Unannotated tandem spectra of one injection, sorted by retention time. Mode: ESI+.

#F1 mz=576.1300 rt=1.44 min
M/Z|RA
192.0323|2817
210.0444|4218
218.0122|2113
228.0542|3332
236.0234|5449
254.0344|9999
327.1027|2842
345.1151|2507
397.0708|5092
415.0818|8676

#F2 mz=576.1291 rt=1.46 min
M/Z|RA
192.0329|2187
210.0440|2759
218.0126|2076
228.0541|2486
236.0229|5224
254.0342|9999
272.0430|2079
345.1120|2198
397.0707|3447
415.0803|6679

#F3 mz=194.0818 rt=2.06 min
M/Z|RA
91.0555|9999
92.0582|468
107.0495|1305
135.0446|1017

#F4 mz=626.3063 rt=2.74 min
M/Z|RA
393.9691|228
415.9748|262
477.9862|402
478.9919|330
540.0001|248
541.0101|1052
559.0182|617
622.0311|642
623.0321|9999
624.0338|2568

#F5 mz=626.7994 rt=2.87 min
M/Z|RA
101.0716|1059
175.1210|1383
385.2569|4433
386.2574|1410
513.3165|1330
541.0178|1131
542.0153|1178
623.0355|4804
624.0358|9999
625.0370|1152

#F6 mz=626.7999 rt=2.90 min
M/Z|RA
175.1212|549
385.2561|859
479.9930|502
541.0072|647
542.0138|885
559.0188|673
560.0212|699
623.0357|3105
624.0340|9999
625.0376|1319

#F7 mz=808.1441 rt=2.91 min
M/Z|RA
143.0766|418
144.0803|654
158.0959|4797
159.1043|712
170.0975|9013
171.1009|1267
187.1234|9999
188.1267|1539
622.0256|488

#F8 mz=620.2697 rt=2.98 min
M/Z|RA
331.9540|880
393.9700|1614
413.9745|1366
415.9719|1295
455.9875|1550
475.9920|1994
477.9901|4189
540.0053|9999
541.0099|1420
558.0161|3037

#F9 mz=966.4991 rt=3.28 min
M/Z|RA
306.1440|4480
336.1566|5932
435.2245|6537
706.3391|4848
777.3816|4548
882.4553|4289
912.4675|9999
913.4688|5424
948.4885|4480
966.4985|5156

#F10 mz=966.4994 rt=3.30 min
M/Z|RA
306.1457|3630
336.1554|6279
435.2212|5956
536.2743|5371
706.3411|4692
777.3776|4213
882.4561|4174
912.4681|9999
913.4690|4851
966.4990|5078

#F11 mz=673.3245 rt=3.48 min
M/Z|RA
120.0811|5385
129.1041|2666
136.0773|8803
207.1120|9828
235.1081|9999
283.1428|3850
355.1968|4113
382.1768|4863
570.2850|2285
669.3592|2297

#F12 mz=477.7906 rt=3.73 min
M/Z|RA
84.0460|3576
86.0982|9272
101.0725|6913
143.1176|7338
171.1122|3576
242.1557|8598
313.2014|4379
327.2130|9999
386.2516|6196
414.2487|9564

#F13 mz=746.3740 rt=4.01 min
M/Z|RA
129.1030|8715
187.1077|9999
233.1285|7592
261.1223|5497
264.1238|8676
282.1351|5000
311.1767|7558
341.1864|4087
359.1978|5673
495.2248|4072

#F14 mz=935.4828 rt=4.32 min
M/Z|RA
333.0605|65
435.2754|75
447.1922|74
788.4185|227
789.4091|104
845.4478|103
917.4724|372
918.4785|131
919.4710|80
935.4832|9999

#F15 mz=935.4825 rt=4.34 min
M/Z|RA
853.9324|591
917.4713|1359
932.4130|456
935.4832|9999

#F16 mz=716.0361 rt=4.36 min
M/Z|RA
120.0816|5986
129.1018|3510
136.0769|2342
187.1087|3159
233.1284|9999
261.1220|9647
327.1655|2176
424.1871|5361
495.2242|3444
623.3196|3789

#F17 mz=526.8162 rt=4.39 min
M/Z|RA
70.0670|5346
155.0830|6347
183.1496|9125
342.2035|9008
342.7050|4929
390.7306|9999
391.2332|6464
404.7268|9999
405.2288|5248
410.2523|6196

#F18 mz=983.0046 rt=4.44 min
M/Z|RA
129.1039|4921
136.0780|4685
187.1088|6469
233.1294|7416
261.1241|9999
424.1859|4834
535.2697|4609
623.3184|4065
809.4197|4602
867.1097|3794

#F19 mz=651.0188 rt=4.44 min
M/Z|RA
120.0814|9999
129.1065|1193
169.0970|1871
199.1086|2042
217.1339|4282
219.1503|9203
227.1027|3569
245.1286|1317
247.1442|4267
326.1698|2391

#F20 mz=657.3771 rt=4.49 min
M/Z|RA
183.1480|5956
231.1703|9999
381.2109|5537
395.2070|8617
410.2126|7011
419.2174|7563
443.7327|5717
458.7423|6415
500.2730|6225
515.2800|7001

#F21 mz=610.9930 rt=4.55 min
M/Z|RA
229.1550|9999
230.1561|1463
259.1053|1255
280.1165|1863
342.1473|1516
370.1415|2333
372.1535|1483
400.1596|1385
529.1939|1360
547.2047|1372

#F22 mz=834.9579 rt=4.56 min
M/Z|RA
136.0768|8276
169.1339|3115
181.0973|5058
197.1293|2627
229.1538|5527
292.1289|9999
421.1717|6157
624.8772|3130
625.3770|2610
834.9556|5283

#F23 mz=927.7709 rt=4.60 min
M/Z|RA
183.1500|4226
188.0712|3608
205.0975|2954
211.1446|4052
212.1032|2700
318.1809|1877
415.2343|9999
416.2367|2895
713.2806|1271
826.3594|1975

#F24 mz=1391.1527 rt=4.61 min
M/Z|RA
211.1428|1924
415.2336|9999
416.2359|2403
826.3633|2595
1363.6316|3239
1364.1356|3874
1364.6437|2866
1365.1354|1788
1382.1458|2055
1391.1501|5268

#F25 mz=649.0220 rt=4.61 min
M/Z|RA
169.1317|1888
229.1551|9999
230.1574|2138
327.1682|2541
355.1659|3176
357.1801|3491
385.1765|3928
513.2307|2027
612.2689|2961
642.2778|2785

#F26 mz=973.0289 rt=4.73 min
M/Z|RA
342.2392|4792
370.1407|4126
400.1507|4553
499.1840|4599
529.1926|6918
930.5034|3628
931.0092|4067
945.5122|9350
946.0151|9999
946.5138|6357

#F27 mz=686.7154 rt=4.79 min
M/Z|RA
183.1498|7953
327.1716|5917
342.2383|5571
355.1660|5122
357.1809|9999
367.1640|6039
385.1766|7856
483.2242|5263
612.2661|5712
642.2779|9086

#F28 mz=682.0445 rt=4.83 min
M/Z|RA
86.0978|3969
183.1499|4560
231.1704|9999
280.1154|4367
342.1451|3769
370.1396|5541
372.1557|3657
400.1499|5312
499.1820|4824
529.1934|5683

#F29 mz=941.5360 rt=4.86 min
M/Z|RA
136.0765|7358
181.0981|3486
231.1701|2152
292.1296|9999
421.1719|7699
422.1763|2118
441.3073|3432
730.3765|2551
730.9534|2614
941.5363|8544

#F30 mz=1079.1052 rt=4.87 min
M/Z|RA
357.1809|6074
367.1651|4572
385.1771|6196
441.3077|6513
513.2338|4626
612.2651|5903
642.2773|9198
1051.5886|8661
1052.0892|9999
1052.5895|7787

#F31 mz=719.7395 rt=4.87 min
M/Z|RA
86.0977|4816
231.1707|9999
327.1707|6977
355.1645|4787
357.1807|9281
367.1652|6445
385.1758|6635
513.2342|4721
612.2679|5673
642.2773|6967

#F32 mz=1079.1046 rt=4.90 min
M/Z|RA
357.1812|7929
367.1665|6581
385.1765|7841
441.3075|8085
513.2350|6318
612.2659|8305
642.2758|9999
1051.5869|8510
1052.0890|9252
1052.5901|7114

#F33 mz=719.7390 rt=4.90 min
M/Z|RA
86.0978|6928
183.1483|5205
231.1702|9999
327.1699|5341
355.1646|5678
357.1808|8637
367.1653|6952
385.1772|7529
513.2346|6274
642.2757|7592

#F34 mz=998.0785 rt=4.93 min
M/Z|RA
136.0761|2942
249.1601|4516
258.1084|5048
277.1551|3066
292.1294|2534
405.2139|7494
421.1731|2337
441.3072|3972
534.2557|6586
998.0795|9999

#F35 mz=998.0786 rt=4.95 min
M/Z|RA
136.0757|4511
211.1461|4848
249.1590|6747
258.1077|8036
277.1540|5039
405.2153|9999
441.3098|4440
534.2572|7685
535.2568|3547
998.0765|9906

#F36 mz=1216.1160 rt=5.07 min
M/Z|RA
120.0808|604
136.0750|487
197.1296|504
227.1006|460
244.1324|2136
341.1823|9999
342.1832|1682
488.2548|674
526.2682|512
638.3536|476

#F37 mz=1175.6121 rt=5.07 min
M/Z|RA
136.0759|1156
203.1033|1590
231.0980|1963
244.1304|3261
245.1287|1237
296.1620|884
341.1823|9999
342.1859|1804
395.2311|1082
526.2637|900

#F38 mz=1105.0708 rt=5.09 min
M/Z|RA
120.0811|1565
136.0774|1526
169.1337|1077
211.1459|968
244.1291|2805
296.1606|959
341.1828|9999
342.1848|1490
395.2286|1272
526.2720|1141

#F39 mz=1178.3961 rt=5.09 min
M/Z|RA
136.0763|2578
169.1356|1822
244.1269|3725
321.1818|2247
341.1833|9999
342.1855|2196
342.2372|2167
681.4177|2431
681.9214|2214
1052.6278|3017

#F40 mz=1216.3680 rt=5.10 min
M/Z|RA
120.0819|1026
197.1269|1273
244.1298|2954
323.1712|1130
341.1824|9999
342.1859|1848
395.2286|1427
526.2693|1164
527.2849|1863
673.3474|1407

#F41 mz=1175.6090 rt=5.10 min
M/Z|RA
136.0765|3191
169.1320|2387
197.1274|2195
203.1040|2496
244.1310|3613
341.1823|9999
342.1876|2124
681.4195|2311
681.9212|2639
1052.6302|3774

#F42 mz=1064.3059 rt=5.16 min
M/Z|RA
120.0810|2551
136.0772|1955
169.1335|1711
226.1217|1344
244.1286|3125
245.1296|1467
296.1605|1363
296.1997|1390
341.1818|9999
342.1865|2673

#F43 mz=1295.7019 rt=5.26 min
M/Z|RA
251.1391|6899
269.1490|6015
279.1335|7070
441.3068|7187
730.9531|7646
731.4548|5126
918.4620|4912
1094.6719|4877
1151.6917|9999
1152.6923|5663

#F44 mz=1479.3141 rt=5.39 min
M/Z|RA
441.3089|7411
730.9576|9999
731.4556|9433
1094.6726|4865
1095.6692|3806
1151.6934|9647
1152.6976|6576
1452.3032|3798
1460.9015|7397
1461.9062|5566

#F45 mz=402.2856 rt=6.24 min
M/Z|RA
116.0703|244
158.1166|345
172.1327|1001
174.0756|442
230.1382|1864
231.1433|384
286.2013|9999
287.2048|1361
288.2083|311
402.2837|528

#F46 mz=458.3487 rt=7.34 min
M/Z|RA
158.1159|1146
172.1319|865
174.0764|1507
230.1381|9228
231.1445|940
286.2012|9994
287.2052|2007
342.2635|9999
343.2681|2595
458.3488|2208

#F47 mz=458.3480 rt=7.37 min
M/Z|RA
158.1180|1233
174.0753|1166
230.1387|9325
231.1416|1847
286.2001|9550
287.2050|1477
342.2650|9999
343.2657|2661
346.2289|508
458.3479|2055

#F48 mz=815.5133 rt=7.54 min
M/Z|RA
184.0724|383
815.5123|9999

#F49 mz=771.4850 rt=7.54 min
M/Z|RA
771.4860|9999

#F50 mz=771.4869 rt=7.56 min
M/Z|RA
771.4873|9999

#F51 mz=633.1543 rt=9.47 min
M/Z|RA
225.0542|350
227.0377|236
287.0093|231
299.0616|244
300.0574|211
301.0655|217
357.0733|275
633.1483|9999

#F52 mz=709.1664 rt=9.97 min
M/Z|RA
184.0720|738
185.0764|475
707.1693|9999
709.1673|3947

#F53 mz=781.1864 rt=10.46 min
M/Z|RA
184.0722|453
285.0030|105
355.0670|192
357.0736|168
781.1870|9999

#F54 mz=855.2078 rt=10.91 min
M/Z|RA
295.8960|321
355.0731|310
855.2061|9999

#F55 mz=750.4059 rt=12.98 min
M/Z|RA
173.9906|508
237.9832|498
295.8936|503
317.8769|1135
368.9480|606
709.3791|9999
710.3843|4282
711.3840|5307
712.3819|1156

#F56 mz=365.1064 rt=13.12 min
M/Z|RA
90.9784|701
158.9646|602
184.8909|1227
347.0941|555
365.1048|9999

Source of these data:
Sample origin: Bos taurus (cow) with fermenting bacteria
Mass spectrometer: maXis
Preparation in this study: Ethanol-water extraction (FoodOmics protocol); C18 reverse-phase UHPLC, Bruker maXis Impact HD, ESI positive, MS and MS/MS; sulfadimethoxine internal standard.
Sample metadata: brand: Oikos; material: yogurt; method: C18 reverse phase, positive ESI, maXis Impact; extract: ethanol-water (19:1)
Data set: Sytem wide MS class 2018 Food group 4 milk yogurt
